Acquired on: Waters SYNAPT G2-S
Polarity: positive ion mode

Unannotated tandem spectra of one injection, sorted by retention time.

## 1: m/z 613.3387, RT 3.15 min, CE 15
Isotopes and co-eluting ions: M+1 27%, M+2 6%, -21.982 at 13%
mz[613.339]=10000

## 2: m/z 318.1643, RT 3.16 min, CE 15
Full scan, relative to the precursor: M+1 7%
mz[144.866]=4591; mz[146.026]=4591; mz[162.902]=4755; mz[171.879]=4591; mz[180.861]=5567; mz[196.135]=7873; mz[196.990]=10000; mz[228.988]=6885; mz[236.855]=6885; mz[244.927]=4755; mz[260.159]=5739; mz[265.958]=6067; mz[308.924]=9018; mz[318.160]=7376

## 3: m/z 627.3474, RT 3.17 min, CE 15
mz[70.066]=6281; mz[120.082]=7754; mz[129.103]=6792; mz[169.097]=5128; mz[181.097]=8977; mz[187.877]=7821; mz[217.086]=4294; mz[338.060]=7565; mz[479.266]=4166; mz[547.111]=4294; mz[552.765]=6026; mz[569.312]=4166; mz[589.278]=4744; mz[627.347]=10000

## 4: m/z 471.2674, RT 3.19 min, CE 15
mz[70.048]=4524; mz[93.046]=4285; mz[120.080]=7383; mz[150.016]=8213; mz[166.062]=8931; mz[189.994]=4285; mz[193.132]=5596; mz[279.833]=5952; mz[280.075]=5835; mz[321.194]=5117; mz[351.923]=5596; mz[385.225]=10000; mz[447.229]=4524; mz[466.271]=5713

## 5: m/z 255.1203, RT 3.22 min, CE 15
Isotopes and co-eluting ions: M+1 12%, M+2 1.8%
mz[84.957]=9976; mz[114.975]=7178; mz[117.071]=5859; mz[120.971]=9629; mz[120.977]=10000; mz[138.987]=6494; mz[148.974]=8867; mz[152.998]=8394; mz[156.863]=7285; mz[159.995]=7920; mz[163.009]=9976; mz[194.071]=5703; mz[197.118]=9658; mz[198.934]=9185

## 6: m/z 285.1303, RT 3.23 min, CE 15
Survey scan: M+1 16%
mz[91.056]=3450; mz[106.072]=2861; mz[133.065]=4478; mz[137.963]=2495; mz[143.125]=2788; mz[148.170]=2422; mz[149.108]=2642; mz[179.020]=5723; mz[205.966]=3154; mz[209.874]=10000; mz[225.867]=2935; mz[229.244]=6309; mz[268.918]=3596; mz[285.128]=5869

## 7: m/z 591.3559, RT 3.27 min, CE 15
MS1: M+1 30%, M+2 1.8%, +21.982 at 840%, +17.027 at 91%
mz[84.081]=6060; mz[93.039]=8486; mz[115.051]=6362; mz[182.058]=7271; mz[271.031]=7729; mz[312.139]=7422; mz[335.129]=6211; mz[346.055]=7881; mz[452.210]=6040; mz[460.028]=6060; mz[465.279]=8335; mz[533.084]=10000; mz[578.815]=6816; mz[582.938]=8940

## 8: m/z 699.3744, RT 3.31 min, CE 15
mz[70.066]=2820; mz[129.102]=4360; mz[187.072]=2649; mz[201.087]=3886; mz[524.289]=2649; mz[670.026]=2786; mz[685.844]=2304; mz[688.362]=3405; mz[690.031]=2374; mz[690.237]=3095; mz[694.043]=2820; mz[695.620]=2786; mz[696.349]=3165; mz[699.376]=10000

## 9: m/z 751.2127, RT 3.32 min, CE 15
mz[464.256]=4499; mz[505.776]=4430; mz[608.159]=4499; mz[680.086]=4499; mz[680.876]=6175; mz[698.041]=4832; mz[720.859]=5437; mz[726.161]=4563; mz[734.171]=5234; mz[742.345]=6983; mz[748.037]=4229; mz[748.722]=8392; mz[749.489]=10000; mz[751.217]=7248

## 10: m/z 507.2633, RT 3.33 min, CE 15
mz[120.080]=5229; mz[157.112]=7383; mz[159.114]=5386; mz[170.061]=6460; mz[226.031]=6152; mz[254.037]=5078; mz[284.966]=6001; mz[305.884]=10000; mz[319.334]=5845; mz[333.022]=7314; mz[341.702]=5386; mz[376.206]=7690; mz[400.490]=5078; mz[427.170]=7231

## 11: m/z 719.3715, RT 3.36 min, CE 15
mz[175.121]=3303; mz[197.128]=3633; mz[380.445]=4678; mz[454.262]=3577; mz[481.197]=3357; mz[586.296]=3193; mz[600.289]=3633; mz[636.835]=3413; mz[659.347]=10000; mz[690.623]=5562; mz[700.352]=5625; mz[704.268]=3247; mz[704.563]=5337; mz[713.692]=3357

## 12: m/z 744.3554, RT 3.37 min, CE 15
mz[101.071]=6777; mz[209.092]=5889; mz[298.131]=7002; mz[430.738]=7666; mz[497.731]=6113; mz[559.760]=6001; mz[642.309]=10000; mz[674.164]=8779; mz[694.987]=7554; mz[699.595]=7666; mz[699.658]=9775; mz[713.199]=9443; mz[735.793]=7334; mz[738.689]=6221

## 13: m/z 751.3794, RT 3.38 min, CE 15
mz[477.249]=3711; mz[589.351]=4089; mz[595.933]=3333; mz[660.673]=6893; mz[682.605]=3485; mz[700.569]=6667; mz[701.278]=3485; mz[705.660]=3485; mz[730.556]=4089; mz[733.583]=9770; mz[747.001]=3711; mz[749.402]=7956; mz[751.370]=10000; mz[751.390]=4696

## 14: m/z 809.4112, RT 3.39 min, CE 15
mz[120.080]=2759; mz[392.395]=2913; mz[528.159]=2351; mz[625.616]=2505; mz[629.276]=3525; mz[630.907]=2505; mz[656.317]=4292; mz[707.281]=5415; mz[721.347]=4805; mz[756.378]=4600; mz[768.058]=3782; mz[785.375]=2810; mz[803.717]=3271; mz[809.412]=10000

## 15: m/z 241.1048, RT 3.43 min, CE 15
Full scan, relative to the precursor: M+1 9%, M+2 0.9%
mz[60.076]=2134; mz[77.942]=1422; mz[89.007]=2051; mz[96.961]=1841; mz[112.989]=1715; mz[126.102]=2218; mz[129.971]=2008; mz[133.911]=1632; mz[139.983]=2134; mz[149.015]=1758; mz[169.081]=1674; mz[203.880]=2051; mz[232.806]=1548; mz[241.104]=10000

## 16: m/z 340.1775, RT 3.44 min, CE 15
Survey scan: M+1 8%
mz[114.103]=3396; mz[119.051]=3159; mz[137.060]=7267; mz[137.152]=2924; mz[215.785]=2924; mz[221.056]=2924; mz[221.957]=4741; mz[253.089]=3633; mz[255.066]=5371; mz[258.901]=4504; mz[305.081]=3396; mz[325.967]=3475; mz[336.827]=3950; mz[340.180]=10000

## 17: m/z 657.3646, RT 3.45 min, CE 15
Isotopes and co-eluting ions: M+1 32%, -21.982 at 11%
mz[657.365]=10000

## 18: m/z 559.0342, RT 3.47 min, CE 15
mz[93.045]=2825; mz[110.072]=3157; mz[120.080]=4365; mz[225.095]=2825; mz[327.151]=3333; mz[330.660]=3616; mz[331.664]=2712; mz[335.838]=2993; mz[362.153]=4180; mz[418.099]=3447; mz[500.006]=10000; mz[501.275]=2993; mz[518.311]=2993; mz[559.035]=3447

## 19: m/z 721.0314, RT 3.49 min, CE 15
mz[110.071]=4839; mz[169.096]=2583; mz[225.099]=2919; mz[259.131]=3177; mz[344.147]=8727; mz[552.747]=2672; mz[593.493]=2820; mz[646.341]=2434; mz[648.661]=2880; mz[692.008]=2497; mz[692.586]=3177; mz[715.363]=3859; mz[721.024]=5393; mz[721.033]=10000

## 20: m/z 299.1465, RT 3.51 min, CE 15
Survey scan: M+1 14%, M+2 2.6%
mz[130.064]=2517; mz[156.972]=1012; mz[173.869]=986; mz[184.992]=1558; mz[185.999]=1090; mz[186.998]=960; mz[211.993]=1133; mz[212.000]=974; mz[212.995]=908; mz[237.981]=986; mz[254.976]=934; mz[275.052]=1090; mz[281.136]=1083; mz[299.147]=10000

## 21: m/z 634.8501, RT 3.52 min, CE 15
mz[70.065]=6553; mz[137.111]=6206; mz[179.089]=8794; mz[361.118]=6206; mz[411.148]=5864; mz[451.248]=6377; mz[476.242]=8623; mz[478.303]=8965; mz[529.811]=7759; mz[541.323]=8965; mz[590.827]=7930; mz[604.336]=8965; mz[611.684]=10000; mz[629.777]=8794

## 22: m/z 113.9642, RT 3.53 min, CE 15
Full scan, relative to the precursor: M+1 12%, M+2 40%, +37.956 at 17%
mz[65.039]=10000; mz[90.047]=8184

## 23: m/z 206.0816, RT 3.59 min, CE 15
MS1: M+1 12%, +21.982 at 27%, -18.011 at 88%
mz[93.072]=2485; mz[98.961]=2319; mz[104.960]=2900; mz[108.958]=2146; mz[117.070]=2651; mz[130.909]=2900; mz[132.902]=10000; mz[137.021]=2983; mz[138.966]=3977; mz[149.908]=7397; mz[150.918]=3147; mz[152.906]=2311; mz[167.921]=2155; mz[188.914]=2734

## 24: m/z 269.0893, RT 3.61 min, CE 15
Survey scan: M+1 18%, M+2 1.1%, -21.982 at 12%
mz[92.058]=9023; mz[115.005]=5122; mz[123.995]=5610; mz[130.065]=7075; mz[134.953]=5366; mz[150.980]=8291; mz[151.915]=5122; mz[168.023]=10000; mz[172.935]=8291; mz[174.095]=5366; mz[184.191]=5610; mz[185.097]=5854; mz[204.830]=6343; mz[220.076]=6587

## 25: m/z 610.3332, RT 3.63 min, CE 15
mz[84.045]=9956; mz[86.097]=8604; mz[112.088]=8403; mz[159.092]=7871; mz[170.060]=6851; mz[186.124]=9609; mz[215.137]=10000; mz[215.143]=9673; mz[292.077]=5425; mz[302.795]=5425; mz[554.886]=6265; mz[586.530]=9321; mz[587.067]=5962; mz[589.991]=7183

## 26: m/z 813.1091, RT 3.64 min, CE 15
mz[338.371]=1026; mz[352.239]=979; mz[421.215]=1058; mz[492.722]=868; mz[502.487]=932; mz[541.281]=1247; mz[564.211]=1121; mz[608.811]=900; mz[749.160]=1279; mz[785.409]=995; mz[795.368]=979; mz[805.721]=1200; mz[813.101]=10000; mz[813.116]=7868

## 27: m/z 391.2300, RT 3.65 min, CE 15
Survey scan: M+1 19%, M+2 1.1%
mz[95.018]=257; mz[149.026]=1096; mz[161.000]=238; mz[181.053]=238; mz[191.942]=194; mz[232.068]=219; mz[247.146]=188; mz[277.803]=282; mz[291.844]=251; mz[333.041]=194; mz[371.327]=232; mz[380.708]=251; mz[389.292]=263; mz[391.230]=10000

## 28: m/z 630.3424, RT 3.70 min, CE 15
mz[83.061]=5713; mz[86.097]=5972; mz[138.093]=5972; mz[251.064]=5713; mz[292.087]=7012; mz[296.123]=8442; mz[324.245]=5586; mz[438.059]=6885; mz[507.171]=10000; mz[517.073]=6621; mz[518.276]=7661; mz[577.734]=6104; mz[608.348]=7402; mz[627.642]=6885

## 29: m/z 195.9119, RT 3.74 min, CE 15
mz[89.940]=7119; mz[96.961]=4897; mz[108.054]=5298; mz[113.961]=3264; mz[116.964]=5459; mz[118.919]=4873; mz[118.924]=3291; mz[120.955]=10000; mz[132.958]=3230; mz[138.948]=4082; mz[138.962]=7349; mz[138.974]=3877; mz[139.950]=3469; mz[158.084]=3062

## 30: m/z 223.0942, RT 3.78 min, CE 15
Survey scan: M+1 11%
mz[55.936]=2373; mz[93.973]=6104; mz[135.876]=3220; mz[139.005]=10000; mz[147.047]=7798; mz[149.905]=7456; mz[153.913]=4407; mz[156.080]=2542; mz[156.886]=3701; mz[156.890]=4934; mz[167.914]=6440; mz[171.060]=3560; mz[177.073]=2373; mz[211.131]=2373

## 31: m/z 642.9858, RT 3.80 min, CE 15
mz[84.045]=5767; mz[110.072]=8027; mz[202.129]=5493; mz[254.027]=5068; mz[329.140]=4929; mz[344.921]=5068; mz[393.367]=5635; mz[451.047]=6621; mz[521.652]=6338; mz[533.780]=9438; mz[552.825]=6338; mz[574.725]=6479; mz[594.628]=6763; mz[599.308]=10000

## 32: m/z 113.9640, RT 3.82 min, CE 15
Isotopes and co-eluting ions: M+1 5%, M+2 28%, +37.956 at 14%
mz[52.003]=2646; mz[52.014]=3677; mz[53.014]=4854; mz[68.996]=6323; mz[77.112]=10000; mz[79.937]=4707; mz[84.922]=2793; mz[84.983]=4412; mz[89.872]=4412; mz[94.991]=2206; mz[110.065]=2354

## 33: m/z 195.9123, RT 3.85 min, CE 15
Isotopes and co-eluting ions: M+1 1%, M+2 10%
mz[72.940]=2712; mz[89.940]=5254; mz[113.985]=3389; mz[115.157]=6611; mz[115.964]=3052; mz[120.954]=9312; mz[133.081]=9150; mz[138.954]=5591; mz[156.891]=3728; mz[166.908]=3220; mz[168.974]=2856; mz[170.063]=10000; mz[172.915]=8135; mz[174.854]=4407

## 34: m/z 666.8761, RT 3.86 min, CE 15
mz[173.130]=6154; mz[180.027]=5527; mz[281.117]=8026; mz[283.176]=5527; mz[414.084]=9210; mz[433.199]=7372; mz[494.290]=5395; mz[537.674]=7767; mz[561.572]=8951; mz[572.663]=5395; mz[612.221]=10000; mz[625.331]=6447; mz[626.083]=9605; mz[660.075]=6712

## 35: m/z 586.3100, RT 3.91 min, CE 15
mz[86.096]=10000; mz[120.080]=5913; mz[185.164]=2847; mz[195.038]=3213; mz[257.139]=2754; mz[361.222]=2708; mz[426.925]=5186; mz[427.031]=2847; mz[498.766]=3811; mz[502.205]=3398; mz[506.702]=3948; mz[547.619]=2433; mz[547.792]=2754; mz[575.338]=2937

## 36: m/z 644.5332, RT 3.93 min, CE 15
mz[83.060]=6089; mz[188.143]=5220; mz[209.785]=4673; mz[237.939]=8369; mz[261.018]=4565; mz[274.123]=7393; mz[465.382]=5762; mz[493.250]=7827; mz[523.782]=6958; mz[587.296]=4131; mz[603.060]=10000; mz[636.753]=6304; mz[640.326]=4565; mz[644.529]=6523

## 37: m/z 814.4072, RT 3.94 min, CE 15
mz[284.230]=2457; mz[375.247]=2544; mz[451.663]=2932; mz[604.549]=3577; mz[653.654]=3103; mz[715.763]=3965; mz[717.016]=4827; mz[751.008]=3665; mz[766.625]=2803; mz[766.733]=2457; mz[768.374]=2500; mz[810.112]=10000; mz[811.385]=3103; mz[814.410]=5562

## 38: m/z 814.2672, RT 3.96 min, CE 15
mz[742.057]=3482; mz[768.304]=3209; mz[781.686]=3013; mz[792.390]=2973; mz[800.263]=7861; mz[800.402]=3599; mz[805.994]=4304; mz[807.488]=3522; mz[811.569]=3130; mz[811.686]=3247; mz[811.861]=3168; mz[812.052]=4443; mz[812.260]=4967; mz[814.266]=10000

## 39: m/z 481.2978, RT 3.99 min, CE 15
mz[116.074]=3555; mz[129.105]=4333; mz[145.064]=3555; mz[163.005]=4888; mz[234.933]=5225; mz[259.008]=4221; mz[279.025]=6001; mz[334.415]=7666; mz[371.251]=4556; mz[376.777]=4333; mz[415.976]=3667; mz[422.272]=4111; mz[435.535]=10000; mz[442.711]=4666

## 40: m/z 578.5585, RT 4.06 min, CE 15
mz[87.102]=5303; mz[110.074]=5303; mz[111.089]=4939; mz[138.056]=5542; mz[178.062]=6143; mz[195.085]=7954; mz[270.082]=10000; mz[287.144]=7471; mz[297.100]=5059; mz[332.413]=5542; mz[357.211]=5698; mz[498.277]=5181; mz[513.269]=6748; mz[566.057]=7471

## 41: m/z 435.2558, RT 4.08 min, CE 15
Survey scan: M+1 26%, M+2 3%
mz[123.044]=1084; mz[129.100]=176; mz[149.061]=141; mz[182.017]=132; mz[208.095]=152; mz[250.039]=142; mz[269.850]=142; mz[276.838]=245; mz[277.797]=176; mz[284.924]=137; mz[325.911]=157; mz[327.224]=191; mz[336.090]=142; mz[435.255]=10000

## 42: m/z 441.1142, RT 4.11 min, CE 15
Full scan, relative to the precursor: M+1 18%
mz[144.079]=3533; mz[174.114]=4612; mz[178.007]=3433; mz[181.018]=3335; mz[184.003]=3237; mz[190.208]=3533; mz[200.023]=5688; mz[202.891]=3533; mz[265.088]=10000; mz[270.997]=3826; mz[292.112]=4414; mz[342.077]=3923; mz[438.222]=3728; mz[441.116]=6479

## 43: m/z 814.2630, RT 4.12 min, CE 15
mz[70.068]=2745; mz[171.112]=2500; mz[226.119]=2500; mz[338.769]=4068; mz[524.752]=3185; mz[585.405]=2745; mz[674.097]=3235; mz[695.308]=2500; mz[775.069]=3038; mz[781.883]=2990; mz[784.328]=9896; mz[811.827]=10000; mz[811.971]=3871; mz[814.258]=5801

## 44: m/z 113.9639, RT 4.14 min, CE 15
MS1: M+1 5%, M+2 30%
mz[100.428]=10000

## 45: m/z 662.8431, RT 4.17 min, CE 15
mz[86.096]=9502; mz[110.072]=6514; mz[183.148]=8999; mz[229.254]=5166; mz[347.139]=5498; mz[390.146]=5669; mz[520.259]=5415; mz[526.915]=5332; mz[544.522]=9585; mz[551.902]=7666; mz[571.026]=5581; mz[571.281]=10000; mz[605.567]=5835; mz[651.338]=7666

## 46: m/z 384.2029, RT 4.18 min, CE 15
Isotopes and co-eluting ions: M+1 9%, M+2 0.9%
mz[77.038]=1276; mz[130.064]=2175; mz[173.081]=1426; mz[201.092]=1276; mz[210.888]=1500; mz[229.876]=1763; mz[231.011]=1913; mz[237.853]=1276; mz[242.077]=1763; mz[254.818]=1538; mz[258.830]=1613; mz[345.906]=2700; mz[376.793]=1913; mz[384.202]=10000

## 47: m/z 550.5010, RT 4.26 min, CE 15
mz[110.072]=1472; mz[159.091]=1953; mz[161.088]=1346; mz[331.173]=3257; mz[381.131]=1113; mz[416.458]=1257; mz[477.230]=3347; mz[478.228]=1299; mz[513.202]=10000; mz[513.213]=3568; mz[514.210]=3948; mz[515.208]=3886; mz[536.263]=1166; mz[546.935]=1292

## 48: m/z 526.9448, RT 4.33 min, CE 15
mz[110.070]=10000; mz[129.102]=3281; mz[130.064]=3611; mz[159.093]=4548; mz[170.061]=3052; mz[178.136]=2188; mz[182.032]=2178; mz[226.084]=2086; mz[237.135]=7305; mz[383.191]=2340; mz[484.490]=3230; mz[502.251]=2086; mz[502.746]=3154; mz[518.774]=2096

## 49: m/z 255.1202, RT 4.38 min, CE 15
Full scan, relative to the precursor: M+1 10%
mz[58.086]=3867; mz[63.999]=2595; mz[65.968]=2737; mz[113.060]=2311; mz[125.083]=2595; mz[138.971]=1981; mz[149.905]=3679; mz[167.914]=2737; mz[196.889]=2452; mz[209.045]=3113; mz[227.056]=2546; mz[229.183]=2029; mz[235.030]=2595; mz[255.121]=10000

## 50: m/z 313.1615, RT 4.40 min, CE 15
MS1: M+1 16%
mz[79.882]=56; mz[81.003]=68; mz[113.975]=62; mz[149.056]=56; mz[154.067]=70; mz[157.017]=83; mz[183.116]=58; mz[213.057]=62; mz[227.060]=86; mz[263.812]=59; mz[271.087]=68; mz[295.150]=127; mz[295.163]=95; mz[313.162]=10000

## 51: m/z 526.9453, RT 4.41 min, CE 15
mz[86.097]=2244; mz[93.010]=2625; mz[164.926]=4248; mz[215.933]=2291; mz[235.920]=5869; mz[249.935]=2720; mz[265.969]=2291; mz[275.990]=3103; mz[307.936]=3982; mz[309.959]=8306; mz[323.961]=4438; mz[325.952]=10000; mz[411.016]=2871; mz[486.053]=3721

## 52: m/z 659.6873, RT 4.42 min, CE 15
mz[116.990]=443; mz[233.076]=470; mz[277.944]=520; mz[303.996]=2571; mz[359.014]=1102; mz[399.040]=484; mz[415.077]=905; mz[471.078]=685; mz[471.089]=817; mz[472.099]=590; mz[473.081]=456; mz[474.091]=10000; mz[475.094]=2141; mz[592.201]=562

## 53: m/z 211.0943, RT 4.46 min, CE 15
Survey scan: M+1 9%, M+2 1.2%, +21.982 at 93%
mz[96.961]=4077; mz[97.962]=3044; mz[102.952]=3914; mz[104.964]=7393; mz[117.985]=3262; mz[122.882]=4131; mz[124.992]=4783; mz[127.990]=4783; mz[128.874]=5220; mz[128.982]=6089; mz[152.988]=10000; mz[153.025]=4348; mz[172.989]=7173; mz[199.028]=4348

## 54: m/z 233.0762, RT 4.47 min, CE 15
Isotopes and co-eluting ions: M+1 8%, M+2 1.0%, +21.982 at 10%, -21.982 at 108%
mz[81.002]=1730; mz[93.054]=2595; mz[107.052]=1460; mz[117.056]=1460; mz[123.008]=1567; mz[128.063]=1460; mz[133.985]=1423; mz[145.982]=1351; mz[153.022]=10000; mz[165.073]=2054; mz[173.075]=1396; mz[190.054]=3621; mz[205.123]=2649; mz[233.077]=9624

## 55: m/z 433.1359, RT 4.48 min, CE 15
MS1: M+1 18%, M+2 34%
mz[112.990]=2114; mz[128.985]=1404; mz[156.979]=10000; mz[158.975]=4055; mz[158.995]=2201; mz[170.995]=3149; mz[172.991]=1338; mz[199.026]=1569; mz[227.021]=5317; mz[229.017]=2007; mz[245.032]=3926; mz[247.027]=1438; mz[415.126]=4595; mz[417.120]=1504

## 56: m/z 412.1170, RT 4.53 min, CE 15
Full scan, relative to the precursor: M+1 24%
mz[125.096]=2651; mz[141.022]=2155; mz[153.025]=3425; mz[191.040]=3149; mz[194.907]=2211; mz[205.867]=2155; mz[211.047]=2045; mz[227.058]=10000; mz[232.099]=2764; mz[268.965]=2045; mz[273.329]=2211; mz[298.050]=3867; mz[307.943]=1990; mz[371.006]=6133

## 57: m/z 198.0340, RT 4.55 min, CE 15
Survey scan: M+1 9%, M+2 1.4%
mz[72.934]=5942; mz[79.055]=6621; mz[84.958]=2026; mz[99.946]=4324; mz[107.089]=7432; mz[109.065]=2971; mz[110.973]=3647; mz[114.985]=1891; mz[117.935]=10000; mz[117.962]=3513; mz[120.951]=4053; mz[141.956]=3623; mz[152.113]=4729; mz[185.011]=8105

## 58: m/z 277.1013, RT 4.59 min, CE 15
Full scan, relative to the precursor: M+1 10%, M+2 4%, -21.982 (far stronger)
mz[101.020]=1014; mz[117.033]=1550; mz[117.960]=1088; mz[132.905]=1260; mz[133.910]=2468; mz[134.823]=1168; mz[138.986]=1322; mz[149.906]=2428; mz[151.922]=1229; mz[167.913]=1078; mz[192.923]=1444; mz[195.911]=1160; mz[201.049]=3481; mz[277.102]=10000

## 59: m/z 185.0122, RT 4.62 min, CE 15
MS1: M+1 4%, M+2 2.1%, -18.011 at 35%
mz[100.956]=3999; mz[101.957]=4250; mz[109.024]=10000; mz[127.055]=6001; mz[144.900]=4243; mz[145.102]=3501; mz[150.915]=10000; mz[165.100]=4500

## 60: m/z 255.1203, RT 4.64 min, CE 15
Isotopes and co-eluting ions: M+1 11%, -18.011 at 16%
mz[63.086]=3101; mz[107.089]=3289; mz[131.068]=5449; mz[148.027]=5073; mz[155.044]=6484; mz[172.861]=4697; mz[173.873]=3101; mz[212.058]=3665; mz[214.045]=3196; mz[216.940]=7139; mz[224.131]=3196; mz[227.795]=3665; mz[233.773]=3665; mz[255.123]=10000

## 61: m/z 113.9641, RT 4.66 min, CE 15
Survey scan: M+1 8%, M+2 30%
mz[72.936]=10000; mz[76.326]=6870; mz[106.197]=8706

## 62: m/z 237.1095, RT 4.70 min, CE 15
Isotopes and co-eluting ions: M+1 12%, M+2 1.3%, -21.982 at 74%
mz[71.931]=2012; mz[109.065]=1102; mz[125.030]=1628; mz[132.905]=6904; mz[133.912]=9058; mz[133.988]=1671; mz[149.907]=7280; mz[150.913]=2394; mz[150.917]=10000; mz[154.907]=1293; mz[157.058]=1389; mz[167.914]=2443; mz[176.064]=1342; mz[182.000]=1245

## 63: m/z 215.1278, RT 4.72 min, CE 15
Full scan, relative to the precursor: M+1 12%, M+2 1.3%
mz[63.947]=8540; mz[77.039]=6040; mz[84.959]=6040; mz[89.073]=6665; mz[93.896]=8335; mz[139.046]=9790; mz[145.950]=7500; mz[165.204]=10000; mz[183.026]=6875; mz[189.223]=7085; mz[190.868]=6040; mz[193.223]=7500; mz[194.075]=9165; mz[197.081]=5835

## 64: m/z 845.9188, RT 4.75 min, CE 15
mz[166.912]=3604; mz[244.129]=10000; mz[283.162]=5952; mz[436.920]=3352; mz[442.235]=4275; mz[478.236]=4023; mz[592.266]=3435; mz[635.053]=4106; mz[642.761]=3938; mz[753.326]=6787; mz[789.816]=4441; mz[801.912]=3938; mz[808.729]=3604; mz[828.054]=4358

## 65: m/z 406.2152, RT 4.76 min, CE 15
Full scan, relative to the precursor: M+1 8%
mz[113.977]=5964; mz[122.956]=5000; mz[143.046]=7688; mz[164.918]=6732; mz[238.809]=5192; mz[258.771]=5579; mz[273.130]=6348; mz[287.755]=6925; mz[293.781]=5771; mz[329.802]=5192; mz[353.811]=5964; mz[354.364]=10000; mz[363.297]=4808; mz[406.221]=7761

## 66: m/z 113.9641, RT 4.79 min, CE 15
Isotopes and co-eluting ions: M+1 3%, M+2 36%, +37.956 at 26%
mz[90.045]=10000

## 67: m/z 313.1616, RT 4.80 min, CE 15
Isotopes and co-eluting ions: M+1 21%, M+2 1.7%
mz[114.987]=597; mz[125.973]=488; mz[133.905]=850; mz[133.980]=542; mz[149.906]=576; mz[156.860]=579; mz[182.043]=669; mz[187.852]=506; mz[197.214]=796; mz[211.869]=1067; mz[217.006]=524; mz[224.914]=561; mz[295.150]=1176; mz[313.161]=10000

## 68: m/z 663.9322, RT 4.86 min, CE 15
mz[97.062]=8721; mz[120.080]=9302; mz[219.768]=6743; mz[254.759]=5698; mz[305.153]=6860; mz[317.162]=7905; mz[351.764]=6626; mz[444.829]=5815; mz[464.322]=5815; mz[546.990]=10000; mz[623.912]=7559; mz[628.336]=7861; mz[648.423]=8374; mz[656.830]=5933

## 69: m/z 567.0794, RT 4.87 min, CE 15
mz[120.083]=9614; mz[164.919]=5000; mz[206.099]=7434; mz[322.824]=9614; mz[336.130]=7560; mz[336.804]=5898; mz[354.967]=7560; mz[400.716]=8205; mz[470.574]=5000; mz[470.713]=9741; mz[507.961]=5898; mz[561.946]=5638; mz[562.349]=6795; mz[562.533]=10000

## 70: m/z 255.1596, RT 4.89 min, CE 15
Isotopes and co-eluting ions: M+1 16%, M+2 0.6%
mz[112.110]=4644; mz[112.922]=6548; mz[127.007]=4048; mz[134.919]=3215; mz[157.066]=4167; mz[167.987]=5000; mz[171.857]=5098; mz[180.917]=3452; mz[190.814]=10000; mz[198.930]=5117; mz[199.877]=3096; mz[213.186]=3096; mz[220.021]=4761; mz[223.773]=3096

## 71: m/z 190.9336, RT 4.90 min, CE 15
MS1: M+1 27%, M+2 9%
mz[85.935]=3982; mz[107.047]=10000; mz[120.095]=5498; mz[121.980]=5752; mz[131.910]=6499; mz[132.902]=3750; mz[140.929]=7500; mz[141.932]=4934; mz[149.909]=5000; mz[151.912]=3501

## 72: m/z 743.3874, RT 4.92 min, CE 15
mz[154.036]=5615; mz[220.107]=4912; mz[286.116]=5088; mz[345.157]=5088; mz[357.867]=6230; mz[441.410]=5176; mz[591.768]=4824; mz[642.007]=6665; mz[681.497]=4912; mz[725.712]=10000; mz[725.729]=7104; mz[726.038]=5137; mz[737.738]=4912; mz[738.376]=5703

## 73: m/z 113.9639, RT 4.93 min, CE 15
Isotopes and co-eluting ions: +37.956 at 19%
mz[76.334]=10000

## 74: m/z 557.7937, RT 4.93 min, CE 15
mz[84.082]=7725; mz[132.082]=4158; mz[142.125]=7329; mz[159.092]=10000; mz[299.145]=4258; mz[308.859]=6831; mz[399.785]=4355; mz[434.216]=4753; mz[465.342]=4556; mz[484.116]=4653; mz[489.284]=4951; mz[516.718]=4951; mz[521.752]=6636; mz[525.673]=5840

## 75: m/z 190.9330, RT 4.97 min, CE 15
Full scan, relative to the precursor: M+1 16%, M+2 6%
mz[53.902]=2871; mz[62.026]=3252; mz[64.088]=6377; mz[75.987]=4546; mz[81.926]=6831; mz[86.960]=3762; mz[91.957]=2773; mz[92.865]=10000; mz[94.058]=3367; mz[106.121]=4355; mz[115.055]=5049; mz[122.904]=5049; mz[165.853]=3564; mz[178.015]=4158

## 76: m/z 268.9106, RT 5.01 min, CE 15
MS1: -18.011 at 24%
mz[106.063]=3013; mz[119.085]=3562; mz[130.066]=2876; mz[132.902]=10000; mz[149.907]=2445; mz[153.128]=3152; mz[165.021]=2192; mz[181.134]=3972; mz[184.971]=4795; mz[192.100]=2329; mz[193.865]=5752; mz[200.141]=2329; mz[216.029]=2603; mz[222.076]=4385

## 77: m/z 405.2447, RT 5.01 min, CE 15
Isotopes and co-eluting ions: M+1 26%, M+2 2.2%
mz[100.953]=656; mz[104.921]=383; mz[138.016]=464; mz[164.924]=294; mz[224.096]=544; mz[230.961]=353; mz[240.840]=292; mz[303.847]=282; mz[304.366]=272; mz[307.889]=272; mz[327.113]=393; mz[337.013]=323; mz[363.128]=333; mz[405.247]=10000

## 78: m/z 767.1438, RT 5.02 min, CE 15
mz[84.045]=5439; mz[129.102]=8477; mz[152.112]=7793; mz[237.139]=10000; mz[251.151]=6323; mz[333.139]=8970; mz[448.289]=6030; mz[596.303]=8237; mz[637.795]=6323; mz[681.357]=9854; mz[703.995]=5737; mz[720.901]=6470; mz[740.703]=5884; mz[767.150]=8530

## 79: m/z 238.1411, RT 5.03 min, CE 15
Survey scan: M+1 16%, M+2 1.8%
mz[81.951]=3088; mz[132.904]=7939; mz[133.906]=5625; mz[134.132]=5884; mz[135.910]=6323; mz[139.887]=3381; mz[151.041]=5586; mz[151.902]=5000; mz[156.892]=5884; mz[160.102]=4707; mz[197.870]=10000; mz[198.116]=4265; mz[209.120]=3530; mz[211.076]=3970

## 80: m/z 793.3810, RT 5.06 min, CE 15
mz[86.097]=9165; mz[143.117]=4021; mz[215.143]=8418; mz[237.121]=4114; mz[241.133]=4583; mz[597.687]=4812; mz[689.326]=10000; mz[689.337]=6011; mz[689.672]=5703; mz[689.998]=4021; mz[715.296]=4021; mz[722.013]=4021; mz[789.042]=6079; mz[793.378]=4395

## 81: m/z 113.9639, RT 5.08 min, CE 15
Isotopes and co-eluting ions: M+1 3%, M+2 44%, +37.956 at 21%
mz[70.110]=10000

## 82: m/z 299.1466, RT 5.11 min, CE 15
mz[86.940]=3445; mz[87.957]=4707; mz[148.154]=3110; mz[148.899]=3865; mz[164.920]=6133; mz[167.074]=3276; mz[171.115]=3613; mz[195.993]=3276; mz[208.908]=3025; mz[216.892]=6470; mz[220.861]=5967; mz[265.040]=10000; mz[267.924]=5044; mz[299.149]=4148

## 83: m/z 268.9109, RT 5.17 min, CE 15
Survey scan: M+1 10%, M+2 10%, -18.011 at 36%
mz[117.959]=5610; mz[139.962]=7319; mz[142.900]=6265; mz[150.881]=7319; mz[151.050]=7803; mz[151.087]=9023; mz[152.109]=8535; mz[153.862]=9756; mz[156.978]=6587; mz[171.859]=9873; mz[180.922]=8779; mz[209.878]=7075; mz[214.008]=10000; mz[227.062]=7319

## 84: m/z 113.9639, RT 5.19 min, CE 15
mz[62.077]=9375; mz[69.075]=4546; mz[75.951]=5278; mz[78.991]=5151; mz[89.082]=6060; mz[91.063]=5757; mz[98.012]=6968; mz[102.128]=4849; mz[107.067]=10000

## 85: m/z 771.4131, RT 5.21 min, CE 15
mz[175.115]=9868; mz[194.818]=7866; mz[342.162]=6665; mz[467.294]=5601; mz[495.773]=6265; mz[532.927]=5469; mz[629.459]=5864; mz[638.182]=7202; mz[679.652]=9331; mz[697.648]=10000; mz[705.005]=5864; mz[740.620]=6401; mz[763.892]=5601; mz[764.029]=6265

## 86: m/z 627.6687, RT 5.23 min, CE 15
mz[96.916]=6201; mz[199.109]=4304; mz[219.882]=6455; mz[274.336]=3164; mz[277.103]=4937; mz[299.892]=4177; mz[353.261]=3037; mz[421.289]=4177; mz[424.831]=4683; mz[435.673]=3672; mz[490.845]=3164; mz[502.685]=3291; mz[616.547]=6836; mz[627.678]=10000

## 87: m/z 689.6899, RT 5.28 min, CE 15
mz[167.095]=4426; mz[230.074]=4590; mz[244.131]=3362; mz[322.187]=3442; mz[353.230]=3770; mz[514.674]=3362; mz[519.571]=6230; mz[529.768]=5405; mz[537.792]=3279; mz[538.222]=2952; mz[580.496]=5493; mz[671.788]=2788; mz[684.365]=8770; mz[689.693]=10000

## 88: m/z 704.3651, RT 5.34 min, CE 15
mz[169.059]=3306; mz[255.129]=4792; mz[295.965]=3472; mz[316.107]=3472; mz[336.029]=3223; mz[338.094]=5039; mz[434.684]=4875; mz[473.232]=4380; mz[491.524]=4958; mz[614.482]=7109; mz[657.636]=10000; mz[659.358]=6445; mz[684.866]=5122; mz[688.322]=4988

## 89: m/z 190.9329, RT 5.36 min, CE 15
mz[70.940]=3594; mz[107.048]=4219; mz[122.068]=2188; mz[135.047]=10000; mz[145.104]=2656; mz[148.076]=3906; mz[150.985]=2612; mz[170.914]=3750

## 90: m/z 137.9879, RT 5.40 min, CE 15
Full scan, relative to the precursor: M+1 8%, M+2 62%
mz[96.960]=10000

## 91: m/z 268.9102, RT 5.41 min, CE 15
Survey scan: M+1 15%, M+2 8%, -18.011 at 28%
mz[125.096]=2986; mz[132.904]=2986; mz[149.907]=10000; mz[150.913]=7295; mz[155.860]=3420; mz[172.992]=3433; mz[176.900]=4775; mz[186.885]=4775; mz[191.890]=4329; mz[198.928]=3433; mz[210.260]=4775; mz[210.879]=6865; mz[228.053]=3284; mz[248.891]=3879
